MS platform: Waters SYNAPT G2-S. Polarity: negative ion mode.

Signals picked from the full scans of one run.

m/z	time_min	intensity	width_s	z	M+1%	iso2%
494.324	11.76	8.1e2	9	1	37	-
535.399	11.78	1.2e3	5	1	30	-
845.500	11.78	5.4e2	13	-	-	-
870.486	11.79	5.0e2	10	-	-	-
778.577	11.81	1.2e3	7	-	-	-
868.484	11.83	1.0e3	6	-	-	-
754.574	11.85	5.2e2	5	-	-	-
313.238	11.90	8.6e2	7	-	-	-
824.439	11.93	1.1e3	27	-	-	-
457.287	11.94	3.6e3	7	1	27	-
867.515	11.94	1.8e3	8	1	63	26
734.509	11.94	8.7e2	20	-	-	-
694.632	11.94	6.8e2	9	1	51	-
502.279	11.94	4.9e2	8	-	-	-
876.594	11.94	4.4e2	13	-	-	-
165.980	11.94	4.4e2	10	-	-	-
673.483	11.94	4.3e2	10	-	-	-
397.368	11.96	3.6e3	8	1	27	-
789.521	11.96	1.6e3	8	-	-	-
844.481	11.96	1.6e3	5	-	-	-
883.531	11.96	1.5e3	16	-	-	-
739.508	11.96	1.3e3	7	-	-	-
666.602	11.96	1.2e3	6	1	56	-
699.510	11.96	1.1e3	10	-	-	-
888.674	11.96	1.1e3	10	1	65	-
394.332	11.96	9.3e2	6	-	-	-
353.342	11.96	8.9e2	4	-	-	-
786.491	11.96	7.8e2	20	1	55	-
680.618	11.96	7.3e2	5	-	-	-
818.504	11.96	7.0e2	10	-	-	-
814.520	11.96	7.0e2	9	-	-	-
671.463	11.96	6.4e2	9	-	-	-
666.638	11.96	6.2e2	4	-	-	-
806.531	11.96	5.9e2	19	-	-	-
297.243	11.96	5.3e2	8	-	-	-
692.618	11.96	5.3e2	7	-	-	-
605.375	11.96	5.2e2	15	-	-	-
754.504	11.96	4.5e2	5	-	-	-
770.521	11.98	4.9e2	13	-	-	-
439.285	11.99	8.1e2	14	-	-	-
794.532	11.99	6.7e2	6	-	-	-
557.457	11.99	5.1e2	10	-	-	-
800.546	11.99	4.5e2	17	-	-	-
782.530	11.99	4.4e2	26	-	-	-
842.670	12.01	2.1e3	10	1	60	26
725.523	12.01	1.6e3	9	-	-	-
712.645	12.01	6.2e2	6	-	-	-
604.360	12.01	5.1e2	11	-	-	-
349.235	12.01	4.8e2	4	-	-	-
732.492	12.01	4.5e2	10	-	-	-
331.264	12.03	3.5e3	4	-	-	-
872.523	12.03	5.7e2	22	-	-	-
857.533	12.03	5.7e2	13	-	-	-
822.522	12.03	4.5e2	13	-	-	-
771.584	12.05	5.9e2	7	-	-	-
852.499	12.06	7.0e2	22	-	-	-
804.558	12.06	6.4e2	11	-	-	-
307.264	12.11	4.0e3	5	-	-	-
639.493	12.11	3.0e3	13	1	46	9
789.529	12.11	9.9e2	4	-	-	-
862.506	12.11	9.5e2	15	1	45	-
795.515	12.11	9.4e2	9	-	-	-
758.496	12.11	9.1e2	10	1	56	-
736.529	12.11	8.1e2	15	1	46	-
413.364	12.11	7.2e2	9	-	-	-
872.534	12.11	7.1e2	10	-	-	-
854.498	12.11	7.1e2	11	-	-	-
818.569	12.11	5.2e2	20	-	-	-
784.513	12.11	4.6e2	18	-	-	-
646.406	12.11	4.3e2	17	-	-	-
303.233	12.13	3.6e3	11	1	20	-
736.489	12.13	3.0e3	10	1	39	-
283.264	12.13	2.9e3	8	1	16	-
844.495	12.13	2.1e3	9	-	-	-
371.279	12.13	1.8e3	6	-	-	-
833.517	12.13	1.7e3	9	-	-	-
866.462	12.13	1.6e3	10	1	47	-
878.647	12.13	1.5e3	8	1	48	54
859.528	12.13	1.5e3	17	1	54	-
852.483	12.13	1.4e3	17	1	58	-
802.568	12.13	1.4e3	12	1	50	-
760.523	12.13	1.3e3	11	-	-	-
848.530	12.13	1.2e3	9	-	-	-
861.544	12.13	1.2e3	9	1	47	-
832.536	12.13	1.2e3	7	1	37	-
814.529	12.13	1.1e3	8	1	44	32
808.517	12.13	1.1e3	7	1	74	-
878.495	12.13	1.1e3	12	1	62	-
761.530	12.13	1.1e3	10	-	-	-
469.262	12.13	9.9e2	9	-	-	-
395.353	12.13	9.4e2	6	-	-	-
880.509	12.13	9.1e2	22	-	-	-
780.549	12.13	8.7e2	9	-	-	-
794.512	12.13	8.5e2	6	-	-	-
796.510	12.13	8.4e2	5	-	-	-
890.463	12.13	8.4e2	9	-	-	-
870.516	12.13	7.3e2	20	-	-	-
732.499	12.13	7.2e2	7	-	-	-
714.546	12.13	7.1e2	8	1	42	-
692.462	12.13	6.8e2	10	1	41	-
